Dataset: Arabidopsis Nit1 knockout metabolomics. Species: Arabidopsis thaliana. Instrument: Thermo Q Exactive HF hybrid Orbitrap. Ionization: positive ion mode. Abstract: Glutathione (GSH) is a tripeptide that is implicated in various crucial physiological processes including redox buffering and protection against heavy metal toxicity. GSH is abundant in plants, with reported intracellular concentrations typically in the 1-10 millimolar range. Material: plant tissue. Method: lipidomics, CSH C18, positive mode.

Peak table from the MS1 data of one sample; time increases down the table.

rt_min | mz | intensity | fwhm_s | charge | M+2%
12.09 | 947.8571 | 1.3e6 | 2 | 1 | -
12.09 | 636.6459 | 8.6e5 | 2 | 1 | -
12.09 | 987.8889 | 7.9e5 | 2 | 1 | -
12.09 | 630.5985 | 7.7e5 | 2 | 1 | -
12.09 | 698.6623 | 7.4e5 | 3 | 1 | -
12.09 | 897.8405 | 6.5e5 | 2 | - | -
12.10 | 434.8256 | 9.1e5 | 3 | - | -
12.10 | 435.3266 | 8.8e5 | 2 | - | -
12.11 | 1165.3270 | 3.6e6 | 2 | 2 | -
12.11 | 868.6446 | 1.6e6 | 2 | 1 | -
12.11 | 1135.8445 | 1.5e6 | 2 | 2 | -
12.11 | 1048.9802 | 4.3e6 | 2 | 1 | 37
12.11 | 545.5093 | 1.3e6 | 4 | 1 | -
12.11 | 451.3579 | 1.1e6 | 2 | 1 | -
12.12 | 445.3683 | 3.4e6 | 5 | 1 | 7
12.12 | 749.6971 | 3.3e6 | 2 | 1 | 18
12.12 | 1172.8540 | 1.6e6 | 2 | 2 | -
12.12 | 1027.9200 | 1.3e6 | 2 | 1 | 32
12.12 | 766.7241 | 1.1e6 | 2 | 1 | -
12.13 | 687.6818 | 1.0e6 | 2 | 1 | -
12.13 | 535.4309 | 1.9e6 | 3 | 1 | -
12.13 | 930.9023 | 1.4e6 | 3 | 1 | -
12.13 | 462.8568 | 1.3e6 | 2 | 2 | -
12.13 | 543.4934 | 1.2e6 | 4 | 1 | -
12.14 | 1115.0271 | 2.0e6 | 2 | 1 | 41
12.14 | 924.7068 | 1.4e6 | 2 | 1 | -
12.15 | 896.6754 | 1.9e6 | 3 | 1 | -
12.15 | 448.8412 | 1.7e6 | 2 | 2 | -
12.15 | 1008.9700 | 9.7e5 | 2 | - | -
12.16 | 141.0007 | 4.4e6 | 5 | - | -
12.16 | 214.0779 | 1.8e6 | 225 | - | -
12.16 | 1009.9738 | 1.0e6 | 2 | - | -
12.16 | 996.9488 | 1.8e6 | 2 | 1 | 39
12.17 | 613.5719 | 2.4e6 | 2 | - | -
12.18 | 920.9171 | 1.6e6 | 3 | 1 | 28
12.18 | 1077.0114 | 6.9e5 | 2 | 1 | 26
12.19 | 986.9634 | 1.3e6 | 2 | 1 | -
12.19 | 621.5251 | 1.1e6 | 2 | - | -
12.19 | 924.7067 | 1.0e6 | 2 | 1 | -
12.19 | 397.3837 | 9.6e5 | 3 | - | -
12.19 | 749.6970 | 8.2e5 | 2 | 1 | -
12.20 | 687.6815 | 1.3e6 | 2 | 1 | -
12.20 | 451.3580 | 8.4e5 | 3 | 1 | -
12.20 | 984.9492 | 8.2e5 | 2 | 1 | -
12.20 | 462.8572 | 7.6e5 | 2 | 2 | -
12.20 | 958.9328 | 6.4e5 | 2 | 1 | -
12.20 | 1091.0274 | 1.1e6 | 2 | 1 | 34
12.21 | 1037.0017 | 1.1e6 | 2 | 1 | -
12.21 | 339.3055 | 7.0e5 | 3 | - | -
12.22 | 131.1626 | 3.6e6 | 3 | - | -
12.22 | 214.1019 | 1.5e6 | 22 | - | -
12.22 | 216.0949 | 1.1e6 | 73 | - | -
12.22 | 160.0231 | 6.9e5 | 34 | - | -
12.23 | 1065.0114 | 7.8e5 | 2 | 1 | -
12.24 | 1038.9963 | 4.6e6 | 2 | 1 | 29
12.24 | 613.5721 | 2.6e6 | 2 | 1 | -
12.24 | 948.9490 | 9.6e5 | 2 | 1 | -
12.24 | 1004.9225 | 6.0e5 | 2 | - | -
12.24 | 1003.9209 | 5.9e5 | 2 | - | -
12.25 | 1079.0276 | 1.9e6 | 2 | 1 | 37
12.26 | 689.5883 | 1.1e6 | 2 | 1 | -
12.26 | 397.3835 | 9.3e5 | 3 | 1 | -
12.26 | 988.9804 | 9.0e5 | 2 | 1 | -
12.26 | 535.4308 | 6.1e5 | 2 | 1 | -
12.26 | 749.6248 | 5.5e5 | 4 | 1 | -
12.27 | 532.4402 | 6.4e5 | 50 | 1 | -
12.28 | 850.6186 | 2.6e6 | 2 | 1 | -
12.28 | 211.1940 | 1.6e6 | 33 | - | -
12.28 | 492.4055 | 1.5e6 | 32 | 1 | -
12.28 | 225.2096 | 1.3e6 | 33 | - | -
12.28 | 213.1913 | 6.4e5 | 29 | - | -
12.30 | 627.5722 | 8.3e5 | 2 | 1 | -
12.30 | 1107.0587 | 7.6e5 | 2 | 1 | -
12.31 | 214.1057 | 5.7e5 | 11 | - | -
12.32 | 367.3365 | 1.3e6 | 2 | 1 | -
12.32 | 850.6184 | 8.1e5 | 2 | - | -
12.33 | 681.6348 | 2.3e6 | 5 | 1 | 16
12.33 | 1055.0271 | 1.6e6 | 2 | 1 | 38
12.33 | 613.5721 | 1.2e6 | 2 | 1 | -
12.33 | 1088.0526 | 7.3e5 | 2 | - | -
12.33 | 698.6619 | 7.9e5 | 2 | 1 | -
12.33 | 543.4932 | 6.6e5 | 3 | 1 | -
12.34 | 141.0006 | 4.5e6 | 3 | - | -
12.34 | 1135.0900 | 1.7e6 | 2 | 1 | 48
12.34 | 1005.0117 | 8.3e5 | 2 | 1 | 28
12.34 | 130.1615 | 6.4e5 | 17 | - | -
12.35 | 214.0804 | 1.9e6 | 48 | - | -
12.36 | 749.6971 | 5.7e5 | 3 | 1 | -
12.36 | 1049.9615 | 4.0e6 | 2 | 1 | 26
12.36 | 659.6349 | 3.9e6 | 2 | 1 | -
12.36 | 1116.0874 | 2.4e6 | 2 | 1 | 20
12.36 | 1115.0849 | 1.7e6 | 2 | - | -
12.36 | 1129.1007 | 7.2e5 | 2 | 1 | 34
12.36 | 1083.0579 | 5.6e5 | 2 | 1 | -
12.37 | 283.2750 | 5.9e5 | 33 | - | -
12.38 | 381.2837 | 5.9e5 | 37 | - | -
12.38 | 1123.0896 | 4.4e6 | 3 | 1 | 38
12.38 | 1163.1212 | 4.3e6 | 2 | 1 | 39
12.38 | 279.1454 | 9.1e5 | 16 | - | -
12.39 | 1033.0432 | 1.9e6 | 2 | 1 | 28
12.39 | 1138.1091 | 7.6e5 | 1 | - | -
12.39 | 1073.0760 | 6.8e5 | 2 | - | -
12.41 | 141.0006 | 4.6e6 | 7 | - | -
12.41 | 131.1626 | 4.4e6 | 16 | - | -
12.41 | 1151.1213 | 2.0e6 | 2 | 1 | 45
12.43 | 1191.1524 | 1.5e6 | 2 | 1 | 35
12.43 | 1062.0774 | 6.7e5 | 2 | - | -
12.43 | 1061.0739 | 6.2e5 | 2 | - | -
12.43 | 279.1415 | 8.8e5 | 59 | - | -
12.43 | 961.8382 | 8.6e5 | 2 | 1 | 21
12.44 | 206.0897 | 3.0e6 | 43 | - | -
12.44 | 380.2801 | 2.2e6 | 41 | - | -
12.44 | 159.0113 | 1.6e6 | 35 | - | -
12.44 | 1101.1045 | 5.7e5 | 2 | - | -
12.46 | 214.1020 | 1.6e6 | 19 | - | -
12.46 | 393.2911 | 1.0e6 | 40 | - | -
12.46 | 338.2333 | 7.2e5 | 29 | - | -
12.46 | 121.0287 | 6.6e5 | 23 | - | -
12.46 | 1029.9015 | 5.8e5 | 2 | 1 | 53
12.48 | 352.2489 | 1.1e6 | 35 | - | -
12.48 | 217.0889 | 1.2e6 | 69 | - | -
12.52 | 279.1740 | 8.3e5 | 16 | - | -
12.53 | 219.0479 | 9.5e5 | 69 | - | -
12.53 | 338.3422 | 7.7e5 | 42 | - | -
12.55 | 131.1626 | 4.8e6 | 9 | - | -
12.56 | 130.1615 | 9.0e5 | 6 | - | -
12.58 | 209.0812 | 3.4e6 | 2 | 1 | -
12.58 | 281.1654 | 2.3e6 | 43 | 1 | -
12.58 | 167.0341 | 1.3e6 | 18 | - | -
12.58 | 279.1777 | 9.1e5 | 40 | - | -
12.61 | 191.0706 | 3.4e6 | 3 | - | -
12.62 | 214.0742 | 9.2e5 | 12 | - | -
12.62 | 149.0172 | 6.7e5 | 4 | - | -
12.64 | 132.1385 | 1.1e6 | 45 | - | -
12.64 | 265.1441 | 6.3e5 | 22 | - | -
12.65 | 236.0722 | 3.3e6 | 23 | - | -
12.66 | 159.0306 | 9.7e5 | 69 | - | -
12.66 | 156.1134 | 1.9e6 | 19 | - | -
12.67 | 144.1750 | 1.2e6 | 60 | - | -
12.67 | 323.1971 | 1.1e6 | 21 | - | -
12.68 | 131.1626 | 4.8e6 | 3 | - | -
12.69 | 413.2669 | 4.2e6 | 7 | 1 | 5
12.69 | 156.1134 | 1.9e6 | 4 | 1 | -
12.69 | 129.1025 | 8.6e5 | 20 | - | -
12.69 | 216.9230 | 3.0e6 | 3 | - | -
12.69 | 218.9202 | 1.0e6 | 3 | - | -
12.69 | 410.8567 | 5.5e5 | 3 | - | -
12.70 | 247.1670 | 2.9e6 | 3 | 1 | -
12.70 | 362.9269 | 2.8e6 | 2 | - | -
12.70 | 317.1155 | 2.5e6 | 2 | 1 | 8
12.70 | 498.9020 | 1.6e6 | 2 | - | -
12.70 | 294.9395 | 1.5e6 | 2 | - | -
12.70 | 420.8856 | 1.5e6 | 2 | - | -
12.70 | 352.8981 | 1.4e6 | 2 | - | -
12.70 | 488.8733 | 1.2e6 | 2 | - | -
12.70 | 556.8609 | 9.0e5 | 2 | - | -
12.70 | 429.2409 | 8.2e5 | 2 | 1 | -
12.70 | 624.8481 | 6.9e5 | 2 | - | -
12.70 | 692.8360 | 6.5e5 | 2 | - | -
12.70 | 178.0953 | 6.1e5 | 3 | - | -
12.71 | 430.9145 | 3.0e6 | 2 | 1 | -
12.71 | 258.0981 | 1.7e6 | 4 | - | -
12.71 | 158.9643 | 1.3e6 | 2 | - | -
12.71 | 566.8896 | 1.1e6 | 2 | - | -
12.71 | 252.0460 | 8.3e5 | 8 | - | -
12.71 | 300.1451 | 3.4e6 | 4 | - | -
12.71 | 242.1211 | 2.4e6 | 3 | 1 | -
12.71 | 187.0579 | 1.7e6 | 4 | 1 | 7
12.71 | 200.0741 | 1.2e6 | 4 | 1 | -
12.71 | 420.9691 | 6.3e5 | 3 | - | -
12.72 | 284.9940 | 1.4e6 | 3 | - | -
12.72 | 198.9569 | 1.1e6 | 2 | - | -
12.72 | 146.1655 | 6.6e5 | 2 | - | -
12.73 | 324.2175 | 3.4e6 | 5 | 1 | 2
12.73 | 128.9538 | 2.2e6 | 1 | - | -
12.74 | 264.9287 | 6.1e5 | 3 | - | -
12.74 | 258.1503 | 5.9e5 | 7 | - | -
12.75 | 226.9519 | 4.8e6 | 5 | - | -
12.75 | 362.9270 | 1.1e6 | 4 | 1 | -
12.75 | 430.9146 | 1.1e6 | 3 | - | -
12.76 | 294.9396 | 7.1e5 | 5 | - | -
12.78 | 164.9208 | 1.1e6 | 11 | - | -
